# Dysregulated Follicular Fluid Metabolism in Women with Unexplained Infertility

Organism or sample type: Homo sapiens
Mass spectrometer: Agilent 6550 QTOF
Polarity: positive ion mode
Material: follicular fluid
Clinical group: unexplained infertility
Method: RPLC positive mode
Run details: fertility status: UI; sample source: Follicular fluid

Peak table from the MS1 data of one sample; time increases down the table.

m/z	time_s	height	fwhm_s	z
161.0589	1159	6.2e2	36	-
155.0361	1159	5.2e2	11	-
227.0750	1159	4.7e2	23	-
225.1085	1159	4.6e2	12	-
317.2418	1159	3.4e2	38	-
133.9276	1159	3.4e2	9	-
482.6329	1159	3.0e2	12	-
137.0234	1161	7.8e2	15	-
129.1012	1161	4.3e2	20	-
193.0479	1161	3.1e2	10	-
127.0368	1162	1.4e3	19	-
163.0718	1162	8.3e2	16	-
153.0554	1162	5.7e2	26	-
165.0500	1162	5.2e2	5	-
162.1113	1162	5.1e2	64	-
161.0380	1162	4.7e2	23	-
213.0155	1162	4.7e2	20	-
231.0512	1162	2.9e2	6	-
120.0873	1163	8.3e2	17	-
123.0431	1163	7.4e2	82	-
452.8782	1163	3.3e2	11	-
146.0691	1164	8.1e2	19	-
126.0549	1164	7.7e2	52	-
130.9963	1164	4.4e2	8	-
384.3312	1164	3.8e2	19	-
385.3427	1164	3.4e2	17	-
110.0698	1165	1.1e3	18	-
137.0431	1165	6.1e2	18	-
169.0854	1165	5.6e2	65	-
117.9937	1165	5.3e2	75	-
133.9741	1165	4.5e2	22	-
207.0785	1165	4.2e2	30	-
132.9013	1165	4.2e2	18	-
241.0469	1166	6.3e2	137	-
182.0793	1166	4.6e2	14	-
231.0820	1166	4.6e2	8	-
229.0105	1166	4.5e2	29	-
140.0687	1166	4.4e2	11	-
221.1130	1166	4.3e2	47	-
281.2452	1166	3.4e2	15	-
161.0678	1167	5.9e2	10	-
211.0873	1167	3.9e2	14	-
279.1572	1167	3.8e2	18	-
240.0827	1168	4.4e2	22	-
162.0553	1169	7.7e2	25	-
248.8047	1169	4.3e2	12	-
198.0898	1169	3.9e2	17	-
128.1068	1169	3.7e2	8	-
137.1320	1172	4.8e2	19	-
182.0637	1172	4.0e2	27	-
187.0605	1173	6.0e2	34	-
140.0338	1173	5.0e2	38	-
193.0829	1173	4.3e2	57	-
313.2711	1173	3.6e2	11	-
174.1107	1174	5.1e2	43	-
107.5442	1174	4.9e2	28	-
129.1011	1174	3.9e2	8	-
200.0039	1174	3.7e2	7	-
133.9275	1174	3.5e2	14	-
120.0898	1175	6.5e2	5	-
225.1079	1175	5.4e2	8	-
133.0660	1175	3.9e2	25	-
205.0469	1175	3.8e2	24	-
156.0324	1175	3.6e2	14	-
163.1110	1175	2.9e2	14	-
162.0650	1177	5.4e2	7	-
195.0635	1177	5.3e2	35	-
158.1160	1177	5.1e2	25	-
165.0646	1177	5.1e2	7	-
192.8438	1177	5.0e2	68	-
476.6176	1177	3.5e2	9	-
146.0599	1178	8.6e2	32	-
145.0664	1178	5.7e2	43	-
112.9986	1178	5.0e2	19	-
150.0544	1178	3.4e2	17	-
149.0594	1179	7.6e2	14	-
407.1068	1179	4.7e2	67	-
195.0978	1179	4.3e2	7	-
316.9684	1179	3.6e2	12	-
189.0683	1179	3.2e2	19	-
207.0621	1179	3.2e2	9	-
161.0691	1180	5.8e2	18	-
207.0992	1180	4.7e2	9	-
153.0611	1180	4.5e2	18	-
173.0585	1180	4.3e2	9	-
192.9279	1180	3.6e2	10	-
164.9218	1180	3.5e2	13	-
202.1785	1180	3.4e2	12	-
208.9537	1180	3.3e2	11	-
217.0127	1181	5.9e2	34	-
133.9739	1181	4.3e2	15	-
112.9771	1181	4.3e2	27	-
155.0690	1181	4.2e2	19	-
214.9707	1181	3.7e2	38	-
181.0843	1183	7.8e2	12	-
105.0330	1183	4.3e2	20	-
155.1062	1183	4.1e2	41	-
237.1465	1183	3.0e2	12	-
147.0530	1184	1.4e3	118	-
142.9822	1184	6.5e2	27	-
163.0734	1184	6.1e2	7	-
198.0927	1186	4.8e2	11	-
128.1066	1186	4.5e2	26	-
174.0557	1186	4.3e2	25	-
256.8186	1187	4.4e2	49	-
436.3388	1187	4.3e2	32	-
201.0994	1187	3.8e2	29	-
199.0915	1187	3.8e2	15	-
165.0517	1189	5.8e2	17	-
134.0594	1189	5.0e2	34	-
240.0823	1189	4.1e2	12	-
235.0952	1189	3.5e2	11	-
215.0857	1189	3.5e2	18	-
663.4496	1189	3.5e2	13	-
155.0415	1189	3.4e2	14	-
178.0692	1189	3.2e2	16	-
282.0804	1190	5.7e2	75	-
107.5440	1190	5.7e2	23	-
193.0470	1190	4.6e2	17	-
109.0278	1190	4.3e2	9	-
218.0220	1190	3.5e2	8	-
161.0948	1190	3.3e2	13	-
200.0006	1191	5.1e2	53	-
179.1054	1191	4.9e2	22	-
153.0553	1191	4.8e2	18	-
147.1141	1191	3.7e2	18	-
478.6151	1191	3.6e2	15	-
279.1561	1191	3.4e2	9	-
265.0600	1192	4.6e2	75	-
281.2456	1192	4.4e2	24	-
181.1210	1192	3.7e2	13	-
117.9931	1192	3.5e2	15	-
184.0278	1192	3.1e2	20	-
171.0593	1193	4.4e2	25	-
164.0522	1193	4.0e2	23	-
115.0741	1195	5.5e2	9	-
207.0994	1195	5.0e2	17	-
233.0782	1196	4.5e2	43	-
190.0694	1196	3.0e2	10	-
484.6318	1196	2.8e2	8	-
149.0644	1197	7.8e2	10	-
146.0614	1197	7.1e2	24	-
434.8550	1197	5.1e2	149	-
241.0474	1198	4.8e2	45	-
158.0804	1198	3.3e2	9	-
174.1113	1198	3.0e2	6	-
110.0698	1199	1.3e3	31	-
187.0643	1199	4.3e2	21	-
125.0952	1200	6.9e2	21	-
141.0901	1200	5.0e2	41	-
317.2425	1200	4.2e2	23	-
133.0658	1200	3.7e2	11	-
192.9277	1200	3.2e2	9	-
165.0550	1201	4.9e2	15	-
227.0757	1201	4.9e2	39	-
173.0572	1201	4.3e2	7	-
191.0800	1201	4.3e2	13	-
156.0329	1201	3.4e2	8	-
141.9578	1202	5.0e2	27	-
139.9870	1202	3.0e2	16	-
140.0679	1203	4.9e2	6	-
146.9937	1203	4.8e2	11	-
101.0184	1203	3.9e2	38	-
217.0132	1203	3.5e2	13	-
125.1053	1204	7.0e2	148	-
118.0649	1204	4.7e2	27	-
102.0541	1204	4.2e2	13	-
109.0281	1204	3.7e2	14	-
211.0914	1204	3.0e2	6	-
108.0668	1206	1.4e3	7	-
127.0371	1206	1.3e3	20	-
163.0726	1206	6.5e2	20	-
171.0601	1206	4.8e2	23	-
360.7017	1206	3.6e2	22	-
197.0750	1206	3.4e2	7	-
164.9205	1206	3.4e2	7	-
207.0779	1206	3.4e2	15	-
154.0475	1207	7.6e2	61	-
198.0923	1207	3.7e2	21	-
313.2710	1207	3.3e2	13	-
208.9543	1207	3.3e2	9	-
149.0687	1208	7.3e2	8	-
127.0842	1208	4.6e2	12	-
252.1094	1208	4.2e2	15	-
384.3312	1208	3.8e2	21	-
162.0534	1209	7.6e2	49	-
148.0394	1209	6.4e2	19	-
166.0502	1209	4.8e2	19	-
155.0798	1209	3.0e2	13	-
128.0253	1210	8.3e2	107	-
144.9963	1210	4.1e2	12	-
419.3125	1210	3.7e2	28	-
237.1473	1210	3.3e2	17	-
540.5903	1210	2.6e2	12	-
125.0588	1212	8.1e2	65	-
195.0652	1212	4.0e2	8	-
436.3378	1212	3.9e2	9	-
192.8436	1212	3.9e2	11	-
293.2419	1212	3.5e2	17	-
147.0434	1213	1.3e3	7	-
149.0630	1213	7.9e2	12	-
120.0468	1213	6.9e2	11	-
108.0552	1213	6.7e2	6	-
407.1071	1213	4.6e2	19	-
133.9734	1213	4.2e2	18	-
101.0783	1214	4.7e2	12	-
117.9934	1215	5.1e2	125	-
177.1266	1215	3.5e2	9	-
133.9270	1215	3.4e2	20	-
188.0679	1216	4.7e2	10	-
193.0470	1216	4.2e2	13	-
135.0531	1218	1.5e3	169	-
107.5443	1218	5.5e2	9	-
133.0653	1219	6.0e2	43	-
160.0962	1219	4.3e2	23	-
171.1126	1219	3.6e2	10	-
167.0694	1220	6.4e2	26	-
281.2453	1220	4.8e2	52	-
237.0604	1220	4.0e2	9	-
174.0544	1220	3.9e2	9	-
137.0370	1221	5.0e2	11	-
151.0387	1221	4.5e2	7	-
227.0745	1221	4.4e2	13	-
192.8442	1221	3.9e2	9	-
143.1058	1222	4.4e2	37	-
316.9367	1222	2.8e2	12	-
145.0737	1224	6.2e2	13	-
130.0853	1224	4.7e2	12	-
231.0827	1224	4.6e2	15	-
198.8600	1224	2.4e2	9	-
174.1111	1225	5.4e2	29	-
162.0590	1225	4.8e2	8	-
142.9832	1225	4.4e2	19	-
407.1069	1225	4.1e2	32	-
201.1022	1225	3.9e2	7	-
165.0529	1226	5.6e2	21	-
153.0604	1226	4.5e2	24	-
190.9307	1226	4.0e2	50	-
221.1132	1226	3.5e2	12	-
112.9769	1226	2.9e2	17	-
146.0911	1227	4.6e2	97	-
147.1138	1227	3.7e2	8	-
239.1024	1228	7.2e2	77	-
118.0644	1228	4.7e2	17	-
214.9710	1228	4.3e2	20	-
211.0900	1228	3.7e2	12	-
187.0612	1230	6.8e2	32	-
240.0828	1230	5.7e2	53	-
279.2301	1230	4.7e2	121	-
418.6586	1230	2.4e2	10	-
237.0633	1231	4.2e2	8	-
237.1471	1231	4.0e2	17	-
150.0584	1231	3.6e2	13	-
213.0685	1231	3.0e2	21	-
109.0645	1232	1.0e3	15	-
195.0983	1232	4.8e2	19	-
161.0690	1232	4.8e2	13	-
133.9744	1232	4.5e2	19	-
240.0607	1232	3.9e2	9	-
164.9197	1232	3.8e2	25	-
476.6174	1232	3.7e2	6	-
484.6313	1232	3.6e2	21	-
149.0634	1233	8.3e2	7	-
162.0559	1233	6.4e2	18	-
158.1163	1233	4.6e2	52	-
182.0805	1233	2.8e2	16	-
120.0885	1234	7.7e2	48	-
155.1060	1234	4.9e2	39	-
107.5435	1234	4.3e2	8	-
225.1092	1236	5.5e2	42	-
141.0896	1236	4.0e2	7	-
205.0469	1236	3.9e2	7	-
182.0654	1236	3.8e2	12	-
137.0423	1237	5.4e2	18	-
259.0565	1237	4.8e2	49	-
188.0686	1237	4.6e2	26	-
482.6346	1237	3.0e2	30	-
181.0832	1238	6.6e2	61	-
310.0747	1238	5.1e2	97	-
240.1580	1238	5.0e2	106	-
171.0601	1238	5.0e2	36	-
145.0409	1238	4.6e2	35	-
191.1038	1238	3.8e2	11	-
198.0921	1238	3.6e2	17	-
146.9940	1239	5.1e2	38	-
154.1317	1239	4.3e2	13	-
542.5903	1239	3.1e2	22	-
149.0691	1240	1.0e3	12	-
109.0279	1240	4.4e2	22	-
144.9965	1240	3.6e2	7	-
161.0379	1240	3.2e2	7	-
385.3433	1240	2.9e2	13	-
147.0448	1242	1.4e3	50	-
207.0995	1242	6.7e2	38	-
164.0544	1242	4.2e2	10	-
205.0824	1242	2.8e2	11	-
279.2303	1243	5.2e2	8	-
293.2419	1243	4.3e2	23	-
108.0547	1244	6.4e2	11	-
167.0691	1244	4.6e2	21	-
436.3398	1244	2.8e2	10	-
268.1022	1245	7.1e2	112	-
162.0519	1245	6.1e2	16	-
153.0571	1245	5.5e2	45	-
279.1560	1245	3.1e2	8	-
123.0431	1246	7.4e2	32	-
145.0658	1246	7.3e2	41	-
155.0700	1246	5.1e2	46	-
101.0196	1246	4.4e2	20	-
193.0825	1246	4.3e2	22	-
223.0604	1246	3.8e2	8	-
115.0856	1246	3.6e2	6	-
198.1215	1246	2.5e2	15	-
151.0383	1247	5.5e2	18	-
165.0526	1247	5.1e2	12	-
137.1319	1247	4.6e2	102	-
103.0538	1247	4.3e2	9	-
184.0261	1247	3.2e2	11	-
161.0576	1248	6.0e2	57	-
187.0604	1248	5.4e2	19	-
166.0857	1248	4.9e2	80	-
200.0007	1248	4.2e2	14	-
102.0546	1248	4.1e2	41	-
125.0589	1249	8.9e2	30	-
130.0850	1249	6.1e2	20	-
179.1056	1249	4.8e2	78	-
140.0342	1249	4.3e2	52	-
181.1216	1249	3.5e2	9	-
149.0602	1250	1.0e3	20	-
107.5444	1250	4.9e2	17	-
163.1119	1250	3.9e2	18	-
174.1114	1250	3.8e2	12	-
253.1068	1250	3.0e2	11	-
544.5895	1250	2.7e2	13	-
129.1012	1251	4.3e2	46	-
165.0639	1251	3.9e2	20	-
143.0815	1251	3.1e2	17	-
233.0774	1253	4.9e2	44	-
237.1474	1253	4.4e2	11	-
235.0943	1253	4.1e2	37	-
148.0418	1254	6.3e2	60	-
133.9279	1254	5.1e2	9	-
255.0458	1254	4.4e2	12	-
141.9575	1254	3.3e2	19	-
182.0153	1254	3.3e2	10	-
129.0541	1255	6.6e2	126	-
162.0563	1255	4.8e2	5	-
155.1048	1255	4.4e2	18	-
145.1020	1255	3.9e2	35	-
317.2437	1255	3.3e2	15	-
156.0322	1255	3.2e2	6	-
211.0868	1256	4.9e2	16	-
248.8050	1256	4.8e2	84	-
214.9707	1256	4.1e2	79	-
167.0719	1256	3.8e2	22	-
171.0193	1256	3.3e2	24	-
127.0368	1257	1.4e3	37	-
153.0623	1257	5.0e2	18	-
161.0669	1257	4.1e2	28	-
370.7134	1257	3.8e2	9	-
227.0741	1257	3.7e2	8	-
135.0438	1259	2.1e3	120	-
195.0985	1259	5.8e2	13	-
241.0471	1259	4.9e2	29	-
143.1061	1259	3.8e2	10	-
207.1355	1259	3.4e2	23	-
189.9705	1260	3.4e2	23	-
252.1072	1261	6.1e2	36	-
134.0600	1261	6.0e2	34	-
250.8023	1261	5.5e2	200	-
115.0751	1261	4.3e2	12	-
209.1517	1261	4.0e2	27	-
482.6330	1261	3.3e2	28	-
137.0678	1262	1.3e3	187	-
112.0838	1262	4.1e2	19	-
198.1211	1262	3.7e2	6	-
385.3433	1262	3.4e2	7	-
284.2929	1262	3.1e2	12	-
164.9195	1262	3.0e2	11	-
149.0688	1263	9.0e2	15	-
158.0796	1263	3.1e2	13	-
197.0787	1263	3.0e2	10	-
199.0925	1265	5.9e2	53	-
146.9944	1265	4.7e2	9	-
193.0475	1265	4.5e2	39	-
147.1148	1265	3.6e2	33	-
150.0558	1265	3.6e2	30	-
217.0121	1265	2.9e2	12	-
163.0732	1266	7.4e2	18	-
137.0236	1266	7.1e2	45	-
235.0940	1266	4.9e2	28	-
265.0593	1266	4.9e2	26	-
542.5901	1266	4.6e2	35	-
254.8217	1266	4.4e2	92	-
174.0552	1266	4.2e2	24	-
434.8547	1266	3.8e2	10	-
163.0358	1268	9.1e2	31	-
107.5447	1268	5.0e2	21	-
126.0573	1268	4.6e2	11	-
418.6597	1268	3.1e2	30	-
